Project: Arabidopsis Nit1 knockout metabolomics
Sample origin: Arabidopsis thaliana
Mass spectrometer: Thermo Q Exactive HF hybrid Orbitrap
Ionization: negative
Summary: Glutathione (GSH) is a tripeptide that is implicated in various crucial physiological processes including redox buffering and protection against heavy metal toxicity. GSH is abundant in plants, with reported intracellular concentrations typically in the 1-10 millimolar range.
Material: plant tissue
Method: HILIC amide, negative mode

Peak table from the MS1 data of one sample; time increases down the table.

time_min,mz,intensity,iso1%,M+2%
7.13,352.1041,1.1e6,18,3
7.13,414.0812,2.7e5,17,-
7.14,189.0398,2.1e6,7,1
7.14,196.0279,1.0e6,5,4
7.16,89.0232,9.2e5,-,-
7.16,161.0446,3.1e5,-,-
7.18,340.1263,4.1e5,13,-
7.18,341.1091,2.7e5,17,-
7.19,269.0880,1.2e6,10,2
7.19,71.0125,5.1e5,-,-
7.19,216.0510,3.0e5,8,-
7.20,61.9870,3.6e6,-,-
7.20,75.0074,6.1e5,-,-
7.20,210.0438,3.5e5,5,-
7.22,61.9870,3.8e6,-,-
7.22,329.0881,2.7e5,15,-
7.22,469.2082,2.3e5,26,-
7.23,181.0710,2.6e5,-,-
7.23,116.0341,2.6e5,-,-
7.23,128.9584,3.3e6,-,-
7.23,128.0342,3.0e6,-,-
7.23,71.0125,1.5e6,-,-
7.23,327.1299,1.2e6,14,3
7.23,75.0074,1.1e6,2,-
7.23,464.0726,7.0e5,17,11
7.23,145.9487,6.2e5,-,-
7.23,99.0075,5.0e5,-,-
7.23,296.0988,3.6e5,11,-
7.23,130.9566,2.4e5,-,-
7.24,255.0722,1.8e6,9,-
7.24,162.9390,7.3e5,-,-
7.24,112.0392,3.6e5,-,-
7.26,131.0339,4.2e5,-,-
7.26,283.0685,3.7e5,11,-
7.27,112.9851,1.4e6,-,-
7.27,215.1033,4.6e5,9,-
7.27,85.0282,2.8e5,-,-
7.29,259.0494,1.1e6,-,-
7.29,155.0089,6.7e5,7,-
7.29,209.0087,4.2e5,9,-
7.29,111.0188,3.8e5,-,-
7.30,148.0427,2.5e6,-,-
7.30,340.1249,1.0e6,15,-
7.30,223.0645,6.5e5,7,-
7.30,174.0764,5.5e5,-,-
7.30,87.0075,5.4e5,-,-
7.30,344.1198,3.0e5,-,-
7.30,233.0211,2.6e5,-,-
7.30,430.1753,2.5e5,-,-
7.30,239.0196,2.5e5,-,-
7.30,216.0307,2.4e5,-,-
7.30,232.0049,2.4e5,-,-
7.31,71.0125,2.6e6,-,-
7.32,131.0339,1.1e6,-,-
7.33,85.0282,5.1e5,-,-
7.33,201.0875,4.3e5,-,-
7.33,219.0771,3.4e5,-,-
7.35,71.0125,3.6e6,-,-
7.35,403.1250,3.0e5,18,-
7.35,91.0024,1.7e6,-,-
7.35,471.1511,3.8e5,25,-
7.35,469.0757,3.3e5,25,-
7.36,385.1143,2.1e6,19,-
7.36,565.1781,2.0e6,24,6
7.36,90.0265,3.2e5,-,-
7.37,100.9324,9.5e5,-,-
7.38,112.9851,2.3e6,-,-
7.38,112.0392,4.4e5,-,-
7.38,169.0399,3.9e5,-,-
7.38,176.0016,3.3e5,-,-
7.38,214.0717,3.1e5,-,-
7.38,157.0609,2.9e5,-,-
7.39,244.1189,3.4e6,-,-
7.39,338.1096,2.0e6,28,3
7.39,129.0182,9.1e5,-,-
7.39,424.1829,4.5e5,15,-
7.39,367.1053,4.1e5,-,-
7.39,147.0652,3.0e5,-,-
7.39,299.0985,2.7e5,-,-
7.39,179.0458,2.6e5,-,-
7.40,315.0724,1.1e6,12,-
7.40,100.9324,1.0e6,-,-
7.40,142.0499,9.0e5,-,-
7.40,322.1145,7.4e5,11,-
7.40,374.1125,3.0e5,-,-
7.40,115.9195,2.9e5,-,-
7.41,101.0233,2.1e6,-,-
7.41,91.0024,1.7e6,-,-
7.41,85.0282,1.1e6,-,-
7.41,194.0486,7.9e5,-,-
7.41,323.0794,6.5e5,14,-
7.41,154.9977,4.4e5,-,-
7.41,245.1223,4.3e5,-,-
7.41,233.0301,4.0e5,-,-
7.41,144.9224,3.2e5,-,-
7.41,134.0529,2.9e5,11,-
7.41,179.0112,2.7e5,-,-
7.41,370.0638,2.6e5,-,-
7.42,131.0339,2.1e6,-,-
7.42,87.0075,1.3e6,-,-
